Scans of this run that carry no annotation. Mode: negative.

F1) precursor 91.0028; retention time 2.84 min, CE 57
52.198=83 73.824=100

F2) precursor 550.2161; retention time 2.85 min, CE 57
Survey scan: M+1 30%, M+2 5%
58.022=54 61.951=56 77.891=60 199.131=61 243.058=58 547.962=57 550.210=100

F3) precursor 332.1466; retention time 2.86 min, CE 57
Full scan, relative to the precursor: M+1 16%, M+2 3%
74.024=27 104.034=32 115.087=20 128.035=35 153.066=30 227.104=18 270.147=32 314.134=21 332.148=100

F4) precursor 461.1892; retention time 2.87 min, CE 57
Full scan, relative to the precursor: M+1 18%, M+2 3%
50.239=26 51.127=25 87.127=30 117.442=30 135.394=33 146.812=30 204.312=27 348.586=31 443.179=55 461.189=100

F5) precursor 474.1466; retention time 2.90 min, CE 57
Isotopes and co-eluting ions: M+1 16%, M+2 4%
88.039=18 132.030=100 312.313=12 428.780=12

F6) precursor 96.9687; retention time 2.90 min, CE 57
78.958=100 96.969=12

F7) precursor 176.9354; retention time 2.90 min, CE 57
78.958=100 158.925=15 176.935=14

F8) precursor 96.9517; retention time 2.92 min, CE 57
78.958=100

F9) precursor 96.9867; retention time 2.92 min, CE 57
78.958=100

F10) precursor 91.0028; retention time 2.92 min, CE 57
52.497=95 75.581=87 75.814=100 83.951=82 84.005=95

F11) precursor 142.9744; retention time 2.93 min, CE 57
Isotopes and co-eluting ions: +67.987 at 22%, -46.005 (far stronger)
58.340=100 69.268=96 101.423=85 106.127=97

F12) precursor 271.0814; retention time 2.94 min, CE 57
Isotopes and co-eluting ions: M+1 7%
78.958=88 96.969=100

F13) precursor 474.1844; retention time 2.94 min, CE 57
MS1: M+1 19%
118.119=26 128.034=42 338.336=26 453.299=26 456.171=39 474.184=100

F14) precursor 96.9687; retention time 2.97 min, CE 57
78.958=100 96.969=10

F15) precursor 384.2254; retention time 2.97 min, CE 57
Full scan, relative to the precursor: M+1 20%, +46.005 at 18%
88.039=24 142.863=23 185.092=26 324.238=19 384.229=100

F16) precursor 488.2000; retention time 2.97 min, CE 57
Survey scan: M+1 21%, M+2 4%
84.002=11 84.007=11 94.971=12 124.040=12 167.082=18 194.098=11 266.886=12 470.182=14 488.201=100

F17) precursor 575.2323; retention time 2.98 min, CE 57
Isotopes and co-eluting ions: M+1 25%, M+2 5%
64.969=39 148.972=40 557.220=65 575.233=100

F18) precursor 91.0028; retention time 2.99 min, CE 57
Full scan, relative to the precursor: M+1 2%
56.504=98 85.729=100

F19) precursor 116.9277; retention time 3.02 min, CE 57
50.199=4 55.857=4 65.831=4 73.029=12 79.325=4 99.925=70 116.928=100

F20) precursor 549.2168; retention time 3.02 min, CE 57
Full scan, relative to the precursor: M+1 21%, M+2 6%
54.319=83 97.601=81 103.651=88 341.036=100

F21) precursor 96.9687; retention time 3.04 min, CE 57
78.958=100 96.969=12

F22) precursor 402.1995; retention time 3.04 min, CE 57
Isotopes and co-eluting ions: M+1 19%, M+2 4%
69.085=34 84.001=33 92.119=33 128.034=50 178.207=27 264.296=33 402.200=100

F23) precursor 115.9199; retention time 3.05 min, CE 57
60.920=10 78.891=11 99.925=86 115.920=100

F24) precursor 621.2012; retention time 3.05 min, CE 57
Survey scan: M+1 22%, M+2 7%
56.928=79 115.147=91 390.457=100 522.812=100

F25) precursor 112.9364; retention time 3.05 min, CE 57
63.962=1 68.995=29 79.956=41 112.936=100

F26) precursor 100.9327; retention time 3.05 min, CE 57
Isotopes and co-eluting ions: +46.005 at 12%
65.890=53 66.893=50 100.933=100

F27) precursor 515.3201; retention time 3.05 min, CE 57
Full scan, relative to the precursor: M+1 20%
70.928=88 144.975=100 178.917=87 202.062=96 284.720=86 354.016=85

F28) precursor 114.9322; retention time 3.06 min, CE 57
79.956=20 81.952=21 83.315=2 93.601=2 114.932=100

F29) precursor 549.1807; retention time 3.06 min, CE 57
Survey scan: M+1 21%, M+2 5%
50.062=75 63.889=77 68.995=71 90.930=85 189.240=100

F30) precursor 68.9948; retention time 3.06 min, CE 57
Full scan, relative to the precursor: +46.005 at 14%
57.113=7 68.995=100

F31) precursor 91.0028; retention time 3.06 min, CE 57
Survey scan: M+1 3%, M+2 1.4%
64.727=89 76.418=100

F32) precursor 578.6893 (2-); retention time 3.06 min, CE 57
85.843=79 90.062=85 104.720=78 211.899=100 1065.466=93

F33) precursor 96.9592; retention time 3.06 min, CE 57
78.958=11 79.956=20 96.959=100

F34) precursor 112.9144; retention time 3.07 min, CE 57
68.995=20 79.956=100 112.915=5

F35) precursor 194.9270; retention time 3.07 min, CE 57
79.956=8 96.959=100

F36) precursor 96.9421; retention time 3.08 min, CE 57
78.958=13 79.956=100

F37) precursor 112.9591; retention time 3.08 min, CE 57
60.000=3 63.962=4 68.995=39 79.956=100

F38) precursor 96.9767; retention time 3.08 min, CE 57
78.958=15 79.956=100

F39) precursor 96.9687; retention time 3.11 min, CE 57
78.958=100 79.956=83

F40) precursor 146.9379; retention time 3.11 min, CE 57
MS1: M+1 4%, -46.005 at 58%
63.538=45 79.145=50 87.008=62 102.948=100 123.654=51

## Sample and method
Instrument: Thermo Q Exactive HF hybrid Orbitrap
Dose: 20 µM
Treatment: Chlorpheniraminemaleate
Medium: Brain Heart Infusion
Run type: medium control
Material: bacterial growth medium
Project: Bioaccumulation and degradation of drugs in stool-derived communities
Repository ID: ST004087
